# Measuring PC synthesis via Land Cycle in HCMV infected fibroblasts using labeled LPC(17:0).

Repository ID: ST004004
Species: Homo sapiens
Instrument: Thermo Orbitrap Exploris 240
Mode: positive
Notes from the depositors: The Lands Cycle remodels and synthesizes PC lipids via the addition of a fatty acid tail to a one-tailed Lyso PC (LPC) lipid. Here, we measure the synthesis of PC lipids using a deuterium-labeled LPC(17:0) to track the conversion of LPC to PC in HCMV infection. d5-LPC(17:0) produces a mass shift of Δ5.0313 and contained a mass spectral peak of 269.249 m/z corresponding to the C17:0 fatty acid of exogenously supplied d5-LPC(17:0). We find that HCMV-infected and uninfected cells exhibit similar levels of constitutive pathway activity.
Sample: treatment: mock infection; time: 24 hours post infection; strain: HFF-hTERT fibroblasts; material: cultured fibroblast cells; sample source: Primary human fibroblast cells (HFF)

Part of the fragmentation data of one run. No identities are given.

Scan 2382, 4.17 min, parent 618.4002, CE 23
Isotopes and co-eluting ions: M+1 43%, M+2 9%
dominant [above 50% of base peak]: [107.1059, 121.0496, 167.8474, 184.0731, 424.7618, 461.9095, 579.1376, 583.5048]

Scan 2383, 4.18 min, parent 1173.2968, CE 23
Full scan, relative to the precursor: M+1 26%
dominant [above 50% of base peak]: [1156.2695]
minor [4-15%]: [193.0495, 194.0528, 385.0922, 386.0955, 578.1375, 579.1407, 791.1616, 983.2017, 1155.2631]

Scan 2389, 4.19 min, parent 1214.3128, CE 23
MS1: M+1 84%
dominant [above 50% of base peak]: [1197.2859]
minor [4-15%]: [193.0496, 237.0757, 385.0918, 429.1178, 577.1348, 621.1602, 983.2034, 984.2036, 1198.2877]

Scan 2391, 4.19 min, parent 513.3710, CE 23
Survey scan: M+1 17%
dominant [above 50% of base peak]: [184.0733]
minor [4-15%]: [513.3708]
trace [below 4%]: [223.0947, 330.6936, 464.1950, 470.2361, 494.6681]

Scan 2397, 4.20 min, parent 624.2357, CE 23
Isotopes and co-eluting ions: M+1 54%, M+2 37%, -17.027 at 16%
dominant [above 50% of base peak]: [88.0942, 105.9403, 111.9930, 184.0734, 246.0484, 256.1425, 271.2964, 451.8267, 478.4686]

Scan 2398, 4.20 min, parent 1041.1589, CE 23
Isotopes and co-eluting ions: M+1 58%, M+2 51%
dominant [above 50% of base peak]: [983.1991]
minor [4-15%]: [791.1589, 984.2051]
trace [below 4%]: [428.2871]

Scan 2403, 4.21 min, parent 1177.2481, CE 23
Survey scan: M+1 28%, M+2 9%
dominant [above 50% of base peak]: [983.1976, 1177.2437]
major [15-50%]: [791.1580, 984.2043, 1175.2422]
minor [4-15%]: [333.9373, 501.6115, 800.2151, 909.4109, 1032.9799]

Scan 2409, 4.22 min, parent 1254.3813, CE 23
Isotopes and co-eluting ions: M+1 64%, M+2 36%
dominant [above 50% of base peak]: [983.2021]
major [15-50%]: [791.1606, 792.1608, 984.2058, 1175.2496, 1176.2543]
minor [4-15%]: [199.1240, 328.2477, 727.8984, 1016.5386]

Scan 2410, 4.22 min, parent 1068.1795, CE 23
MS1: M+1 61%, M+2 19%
dominant [above 50% of base peak]: [983.2005]
minor [4-15%]: [984.2054]
trace [below 4%]: [720.0165, 791.1563, 985.2140]

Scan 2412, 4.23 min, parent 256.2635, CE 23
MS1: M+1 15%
dominant [above 50% of base peak]: [256.2633]

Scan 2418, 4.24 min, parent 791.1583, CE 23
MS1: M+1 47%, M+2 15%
dominant [above 50% of base peak]: [791.1573]

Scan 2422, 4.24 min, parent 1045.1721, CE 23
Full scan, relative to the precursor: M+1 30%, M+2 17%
dominant [above 50% of base peak]: [1045.1700]
major [15-50%]: [265.0704, 1017.1739]
minor [4-15%]: [791.1546, 973.1475, 983.1974, 984.2092, 985.2060]
trace [below 4%]: [193.0498, 318.8870]

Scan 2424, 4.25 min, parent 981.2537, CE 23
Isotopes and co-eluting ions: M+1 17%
dominant [above 50% of base peak]: [964.2275]
minor [4-15%]: [193.0497, 194.0528, 385.0917, 386.0953, 387.0977, 963.2302]
trace [below 4%]: [195.0553, 388.1004, 965.2300]

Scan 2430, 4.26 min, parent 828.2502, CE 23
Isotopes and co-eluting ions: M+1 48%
dominant [above 50% of base peak]: [811.2232]
minor [4-15%]: [193.0494, 235.0963]
trace [below 4%]: [149.0233, 577.1365, 725.1475, 812.2285]

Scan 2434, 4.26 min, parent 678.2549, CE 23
dominant [above 50% of base peak]: [89.0597, 133.0858, 173.8100, 177.1126, 202.0655, 288.9650, 291.2322, 301.7835, 310.0980, 661.4537]

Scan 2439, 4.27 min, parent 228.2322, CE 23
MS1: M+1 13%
dominant [above 50% of base peak]: [228.2320]

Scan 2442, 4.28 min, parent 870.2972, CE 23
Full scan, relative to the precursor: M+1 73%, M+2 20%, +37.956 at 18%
dominant [above 50% of base peak]: [102.1277]
minor [4-15%]: [161.0988, 265.8637, 621.3122]

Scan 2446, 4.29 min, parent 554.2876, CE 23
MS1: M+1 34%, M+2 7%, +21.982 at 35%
dominant [above 50% of base peak]: [413.2684]
minor [4-15%]: [413.3030]
trace [below 4%]: [139.9178, 187.9277, 188.9406, 270.1252, 277.7627, 383.1448, 481.7206]

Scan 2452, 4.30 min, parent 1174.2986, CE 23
dominant [above 50% of base peak]: [1157.2722]
major [15-50%]: [1156.2659]
minor [4-15%]: [193.0495, 194.0528, 386.0941, 578.1375, 579.1398, 580.1436, 983.1989, 984.2078]

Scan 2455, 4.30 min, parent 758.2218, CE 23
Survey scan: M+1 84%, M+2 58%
dominant [above 50% of base peak]: [299.0615, 429.0886, 503.1067]
major [15-50%]: [221.0837, 239.0947, 281.0509, 355.0697, 359.0277, 415.0370]
minor [4-15%]: [149.0451]

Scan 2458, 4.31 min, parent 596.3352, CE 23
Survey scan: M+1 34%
dominant [above 50% of base peak]: [184.0732]
minor [4-15%]: [206.0574, 579.1395, 596.3320]
trace [below 4%]: [131.0034, 170.7991, 281.7679, 319.2674, 579.0861, 594.8289]

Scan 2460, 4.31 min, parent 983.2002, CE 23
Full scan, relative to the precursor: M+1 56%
dominant [above 50% of base peak]: [983.2000]

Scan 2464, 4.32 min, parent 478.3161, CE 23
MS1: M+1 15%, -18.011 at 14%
dominant [above 50% of base peak]: [145.1050, 275.2154, 332.1431, 337.2732, 381.7408, 413.9307]

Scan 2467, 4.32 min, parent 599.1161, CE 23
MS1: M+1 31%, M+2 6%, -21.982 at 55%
dominant [above 50% of base peak]: [599.1154]
trace [below 4%]: [184.0729, 283.8242, 390.4211, 487.2219, 552.2433, 553.2498]

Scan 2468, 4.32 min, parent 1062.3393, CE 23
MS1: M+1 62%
dominant [above 50% of base peak]: [983.2035]
major [15-50%]: [125.8400, 262.8156, 267.8977, 268.7580, 391.1998, 444.8381, 450.5138, 749.6299, 984.2081]

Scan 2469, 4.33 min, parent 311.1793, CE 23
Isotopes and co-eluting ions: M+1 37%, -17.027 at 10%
dominant [above 50% of base peak]: [86.1028, 91.0542, 105.0698, 311.1797]
major [15-50%]: [82.8725, 98.0128, 98.0869, 103.8995, 155.8859]

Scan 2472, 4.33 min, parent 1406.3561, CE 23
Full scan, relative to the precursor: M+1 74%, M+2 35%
dominant [above 50% of base peak]: [1389.3290]
major [15-50%]: [193.0495, 1390.3306]
minor [4-15%]: [385.0923, 429.1171, 577.1334, 621.1581, 769.1776, 813.2013, 1175.2454]

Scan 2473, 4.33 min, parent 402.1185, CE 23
dominant [above 50% of base peak]: [283.2631]

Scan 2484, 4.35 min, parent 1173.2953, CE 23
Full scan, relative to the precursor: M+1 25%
dominant [above 50% of base peak]: [1156.2686]
minor [4-15%]: [193.0494, 385.0918, 386.0941, 387.0981, 577.1324, 578.1364, 579.1408, 580.1430, 1155.2692]

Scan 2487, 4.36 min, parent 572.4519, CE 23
dominant [above 50% of base peak]: [184.0733]
major [15-50%]: [572.4515]
minor [4-15%]: [215.1277, 283.2632]
trace [below 4%]: [89.0596]
